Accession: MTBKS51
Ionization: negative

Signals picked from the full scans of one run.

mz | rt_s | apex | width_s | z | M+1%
137.011 | 36 | 4.8e1 | 22 | - | -
274.961 | 43 | 3.2e2 | 4 | - | -
288.940 | 43 | 3.9e2 | 4 | - | -
500.924 | 43 | 3.7e2 | 3 | - | -
114.989 | 43 | 3.0e2 | 5 | - | -
502.923 | 43 | 2.5e2 | 3 | - | -
402.921 | 43 | 2.5e2 | 3 | 1 | 36
516.904 | 43 | 2.4e2 | 3 | 1 | 51
174.958 | 43 | 2.3e2 | 5 | - | -
501.927 | 43 | 2.2e2 | 3 | - | -
630.880 | 43 | 1.3e2 | 3 | - | -
388.941 | 43 | 1.3e2 | 3 | - | -
632.878 | 43 | 9.9e1 | 3 | - | -
631.881 | 43 | 9.1e1 | 3 | - | -
617.902 | 43 | 6.9e1 | 3 | - | -
730.888 | 43 | 6.9e1 | 2 | - | -
745.867 | 43 | 6.3e1 | 2 | - | -
519.893 | 43 | 6.0e1 | 3 | - | -
646.859 | 43 | 5.9e1 | 3 | 1 | 55
116.988 | 43 | 5.9e1 | 5 | - | -
860.849 | 43 | 5.1e1 | 3 | - | -
386.945 | 44 | 2.3e2 | 3 | - | -
746.867 | 44 | 8.2e1 | 3 | - | -
130.979 | 44 | 7.4e1 | 3 | - | -
115.991 | 44 | 5.9e1 | 5 | - | -
304.918 | 44 | 5.5e1 | 4 | - | -
158.978 | 46 | 7.3e2 | 5 | - | -
160.980 | 46 | 1.6e2 | 5 | - | -
242.942 | 46 | 7.3e2 | 2 | 1 | 20
410.869 | 46 | 5.2e2 | 2 | - | -
215.048 | 46 | 8.3e1 | 2 | - | -
145.934 | 46 | 6.6e1 | 2 | - | -
380.846 | 47 | 1.2e3 | 3 | - | -
548.770 | 47 | 9.9e2 | 3 | - | -
464.809 | 47 | 8.8e2 | 3 | - | -
716.695 | 47 | 7.7e2 | 3 | 1 | 11
800.657 | 47 | 6.8e2 | 3 | - | -
802.657 | 47 | 5.2e2 | 3 | - | -
884.620 | 47 | 5.1e2 | 3 | - | -
550.770 | 47 | 4.5e2 | 3 | - | -
634.734 | 47 | 4.4e2 | 2 | - | -
886.625 | 47 | 4.3e2 | 2 | - | -
968.583 | 47 | 3.9e2 | 3 | - | -
298.887 | 47 | 3.9e2 | 3 | - | -
466.808 | 47 | 3.8e2 | 3 | - | -
1052.544 | 47 | 3.7e2 | 2 | 1 | 29
1224.477 | 47 | 1.8e2 | 3 | - | -
1728.249 | 47 | 1.2e2 | 3 | - | -
636.730 | 47 | 1.1e2 | 3 | - | -
784.683 | 47 | 8.6e1 | 2 | - | -
1347.402 | 47 | 8.4e1 | 3 | - | -
296.883 | 47 | 1.4e3 | 4 | - | -
632.735 | 47 | 5.9e2 | 4 | - | -
130.961 | 47 | 3.0e2 | 4 | - | -
112.987 | 47 | 1.3e2 | 4 | - | -
1478.346 | 47 | 1.3e2 | 3 | - | -
214.924 | 47 | 8.3e1 | 2 | - | -
1477.340 | 47 | 7.8e1 | 3 | - | -
808.614 | 48 | 7.7e2 | 2 | - | -
638.691 | 48 | 6.1e2 | 3 | - | -
892.579 | 48 | 5.5e2 | 3 | - | -
554.728 | 48 | 5.3e2 | 3 | - | -
896.544 | 48 | 3.8e2 | 2 | - | -
640.688 | 48 | 3.5e2 | 2 | - | -
556.729 | 48 | 2.8e2 | 2 | - | -
1146.458 | 48 | 1.4e2 | 2 | - | -
128.959 | 48 | 2.7e3 | 4 | - | -
470.768 | 48 | 6.8e2 | 2 | - | -
812.580 | 48 | 4.1e2 | 2 | - | -
728.614 | 48 | 3.6e2 | 2 | - | -
129.966 | 48 | 7.8e1 | 3 | - | -
424.996 | 48 | 6.2e1 | 2 | - | -
1120.500 | 48 | 4.6e1 | 3 | - | -
678.659 | 49 | 1.1e2 | 3 | - | -
187.999 | 49 | 7.3e2 | 2 | - | -
257.068 | 49 | 2.8e2 | 2 | - | -
131.083 | 49 | 1.8e2 | 3 | - | -
104.035 | 50 | 8.1e2 | 2 | - | -
173.105 | 50 | 6.2e2 | 3 | - | -
131.047 | 50 | 4.2e2 | 2 | - | -
145.061 | 50 | 1.0e3 | 2 | - | -
333.067 | 50 | 1.7e2 | 5 | - | -
127.052 | 50 | 1.7e2 | 2 | - | -
162.939 | 51 | 2.7e3 | 2 | - | -
132.031 | 51 | 6.0e2 | 2 | - | -
164.942 | 51 | 2.4e2 | 2 | - | -
364.847 | 51 | 2.6e2 | 2 | - | -
245.046 | 51 | 2.6e2 | 4 | - | -
538.730 | 51 | 2.1e2 | 2 | - | -
195.053 | 51 | 1.1e2 | 3 | - | -
601.737 | 51 | 8.3e1 | 2 | - | -
259.027 | 51 | 7.3e1 | 8 | - | -
469.793 | 51 | 5.0e1 | 2 | - | -
107.995 | 52 | 6.1e1 | 5 | - | -
165.043 | 53 | 7.7e1 | 6 | - | -
353.097 | 53 | 4.7e1 | 3 | - | -
333.063 | 54 | 6.8e1 | 3 | - | -
603.011 | 54 | 1.1e2 | 5 | - | -
700.983 | 54 | 4.6e1 | 3 | - | -
565.053 | 55 | 4.2e2 | 15 | - | -
